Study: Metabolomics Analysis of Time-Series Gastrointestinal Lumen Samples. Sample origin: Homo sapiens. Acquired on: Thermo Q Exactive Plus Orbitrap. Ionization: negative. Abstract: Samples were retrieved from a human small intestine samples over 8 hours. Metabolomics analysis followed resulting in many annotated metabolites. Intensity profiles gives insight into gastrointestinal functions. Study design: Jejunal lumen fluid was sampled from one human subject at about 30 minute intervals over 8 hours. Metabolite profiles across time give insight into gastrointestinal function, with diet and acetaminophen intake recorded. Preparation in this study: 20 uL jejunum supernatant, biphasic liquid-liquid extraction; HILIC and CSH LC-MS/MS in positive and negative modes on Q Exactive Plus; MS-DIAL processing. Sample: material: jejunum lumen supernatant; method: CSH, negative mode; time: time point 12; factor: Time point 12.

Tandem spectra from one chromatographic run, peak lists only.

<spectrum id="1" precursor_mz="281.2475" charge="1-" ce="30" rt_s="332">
<mz>281.248 158.093</mz>
<intensity>1000 9</intensity>
</spectrum>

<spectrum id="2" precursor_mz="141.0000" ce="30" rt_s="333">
<mz>111.235 102.060</mz>
<intensity>1000 948</intensity>
</spectrum>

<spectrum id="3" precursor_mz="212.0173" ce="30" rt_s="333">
<mz>156.011 148.112 146.096 141.000 136.042 134.027 92.049</mz>
<intensity>167 1000 492 263 225 67 321</intensity>
</spectrum>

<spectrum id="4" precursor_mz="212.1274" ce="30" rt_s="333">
<mz>156.011 148.112 146.096 141.000 136.042 134.027 92.049</mz>
<intensity>249 1000 482 359 227 64 290</intensity>
</spectrum>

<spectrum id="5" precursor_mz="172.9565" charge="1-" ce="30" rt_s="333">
<mz>172.956 154.946 127.111 76.969</mz>
<intensity>209 1000 23 19</intensity>
</spectrum>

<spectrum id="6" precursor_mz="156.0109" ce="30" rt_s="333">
<mz>156.011 92.049 79.980 78.972</mz>
<intensity>1000 467 34 17</intensity>
</spectrum>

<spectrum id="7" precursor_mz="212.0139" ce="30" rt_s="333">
<mz>156.011 148.112 146.096 141.000 136.042 134.027 92.049</mz>
<intensity>232 1000 449 339 233 64 280</intensity>
</spectrum>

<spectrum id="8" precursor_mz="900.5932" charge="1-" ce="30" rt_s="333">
<mz>482.275 281.249 246.307 220.282 141.015 136.834 106.097</mz>
<intensity>21 74 16 17 1000 15 14</intensity>
</spectrum>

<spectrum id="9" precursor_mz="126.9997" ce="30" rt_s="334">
<mz>115.363 95.023 92.313 91.443 84.689 77.672</mz>
<intensity>959 913 887 1000 897 814</intensity>
</spectrum>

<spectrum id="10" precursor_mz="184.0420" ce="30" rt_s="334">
<mz>184.042 182.027 166.031 148.076 116.859 94.979 76.969</mz>
<intensity>1000 15 113 14 20 31 59</intensity>
</spectrum>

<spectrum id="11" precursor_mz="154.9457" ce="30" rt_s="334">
<mz>154.946 127.359 111.845 72.033</mz>
<intensity>1000 60 70 62</intensity>
</spectrum>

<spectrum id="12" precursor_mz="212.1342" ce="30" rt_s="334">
<mz>212.137 156.011 148.112 146.096 141.000 136.042 134.027 92.049</mz>
<intensity>68 224 1000 440 305 208 58 309</intensity>
</spectrum>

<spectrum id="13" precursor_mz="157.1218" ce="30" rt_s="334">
<mz>157.122 113.925 113.095 98.938 93.052 92.049 89.023 75.007</mz>
<intensity>1000 96 38 30 49 26 28 32</intensity>
</spectrum>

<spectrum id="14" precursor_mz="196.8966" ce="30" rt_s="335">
<mz>125.189 100.606 82.072 74.955</mz>
<intensity>831 841 799 1000</intensity>
</spectrum>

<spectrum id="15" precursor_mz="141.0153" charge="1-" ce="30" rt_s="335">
<mz>109.605 96.963 78.973 74.681</mz>
<intensity>998 917 922 1000</intensity>
</spectrum>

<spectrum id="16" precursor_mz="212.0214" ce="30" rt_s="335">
<mz>156.011 148.112 146.096 141.000 136.042 134.027 92.049</mz>
<intensity>210 1000 490 315 201 60 324</intensity>
</spectrum>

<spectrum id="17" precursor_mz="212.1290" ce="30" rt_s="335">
<mz>156.011 148.112 146.096 141.000 136.042 92.049</mz>
<intensity>224 1000 489 348 249 319</intensity>
</spectrum>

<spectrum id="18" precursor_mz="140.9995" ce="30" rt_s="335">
<mz>71.452</mz>
<intensity>1000</intensity>
</spectrum>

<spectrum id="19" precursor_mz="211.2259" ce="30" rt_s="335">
<mz>156.011 148.112 146.096 141.000 136.042 134.026 115.900 103.078 93.033 92.049</mz>
<intensity>273 1000 486 401 244 41 18 18 23 364</intensity>
</spectrum>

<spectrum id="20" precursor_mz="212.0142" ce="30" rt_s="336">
<mz>212.011 156.011 148.112 146.096 141.000 136.042 134.027 92.049</mz>
<intensity>73 226 1000 532 329 261 55 333</intensity>
</spectrum>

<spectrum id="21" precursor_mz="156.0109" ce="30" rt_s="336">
<mz>156.011 114.091 108.100 92.049 79.979 78.972</mz>
<intensity>1000 9 8 495 34 17</intensity>
</spectrum>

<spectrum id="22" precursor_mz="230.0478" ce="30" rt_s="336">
<mz>133.252 93.561 81.544</mz>
<intensity>833 1000 821</intensity>
</spectrum>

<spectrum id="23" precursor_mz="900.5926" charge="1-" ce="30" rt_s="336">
<mz>744.553 655.609 402.423 281.247 255.232 201.244 141.015 95.009</mz>
<intensity>24 16 17 35 18 21 1000 16</intensity>
</spectrum>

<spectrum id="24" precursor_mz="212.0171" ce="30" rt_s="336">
<mz>156.011 148.112 146.096 141.000 136.042 134.026 92.049</mz>
<intensity>191 1000 498 337 222 52 351</intensity>
</spectrum>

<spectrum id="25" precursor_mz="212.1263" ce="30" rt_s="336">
<mz>212.123 156.011 148.112 146.096 141.000 136.042 92.049</mz>
<intensity>63 236 1000 487 334 236 319</intensity>
</spectrum>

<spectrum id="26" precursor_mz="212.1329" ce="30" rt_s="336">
<mz>212.137 156.011 148.112 146.096 141.000 136.042 134.027 92.049</mz>
<intensity>63 214 1000 481 361 239 58 335</intensity>
</spectrum>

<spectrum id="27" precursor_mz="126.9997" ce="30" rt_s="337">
<mz>107.195 86.982 73.753 71.524</mz>
<intensity>1000 792 717 837</intensity>
</spectrum>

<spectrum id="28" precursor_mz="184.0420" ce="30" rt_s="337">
<mz>184.042 182.026 166.031 99.957 94.979 76.969</mz>
<intensity>1000 24 100 14 20 24</intensity>
</spectrum>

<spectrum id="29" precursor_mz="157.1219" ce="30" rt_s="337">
<mz>157.122 113.924 113.096 93.052 75.007</mz>
<intensity>1000 97 34 84 19</intensity>
</spectrum>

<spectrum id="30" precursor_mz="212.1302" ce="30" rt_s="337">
<mz>156.011 148.112 146.096 141.000 136.042 134.027 93.033 92.049</mz>
<intensity>227 1000 482 350 282 72 51 335</intensity>
</spectrum>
